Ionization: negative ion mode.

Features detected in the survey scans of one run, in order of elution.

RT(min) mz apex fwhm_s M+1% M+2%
0.07 183.018 1.2e1 3 - -
0.08 103.921 8.1e0 3 - -
0.09 117.929 7.1e0 6 - -
0.10 164.890 7.1e0 5 - -
0.12 160.891 1.2e1 4 - -
0.17 469.783 7.9e0 4 - -
0.19 173.873 1.8e1 4 - -
0.20 174.875 8.0e0 5 - -
0.21 103.916 1.1e1 2 - -
0.22 183.011 1.3e1 4 - -
0.22 217.855 8.4e0 6 - -
0.25 162.983 1.2e1 7 - -
0.26 263.868 1.2e1 5 - -
0.26 145.928 1.2e1 8 - -
0.27 173.871 1.5e1 3 - -
0.27 171.878 6.1e0 2 - -
0.30 262.858 1.1e1 6 - -
0.31 162.895 1.0e1 10 - -
0.32 115.920 7.1e0 9 - -
0.35 162.978 1.0e1 9 - -
0.36 190.925 1.3e1 3 - -
0.41 134.988 1.0e1 9 - -
0.41 161.889 6.1e0 5 - -
0.41 162.888 9.1e0 3 - -
0.42 183.015 1.4e1 7 - -
0.42 173.868 1.4e1 3 - -
0.46 137.009 4.6e1 27 - -
0.48 162.983 1.0e1 7 - -
0.48 150.913 8.4e0 4 - -
0.50 159.893 7.1e0 4 - -
0.51 134.984 1.4e1 5 - -
0.51 101.942 6.1e0 10 - -
0.52 102.947 2.7e1 4 - -
0.52 190.922 1.8e1 5 - -
0.52 178.981 1.1e1 4 - -
0.52 115.920 8.1e0 4 - -
0.52 183.014 1.5e1 5 - -
0.52 174.865 9.1e0 5 - -
0.52 162.890 7.1e0 8 - -
0.56 206.969 1.5e1 6 - -
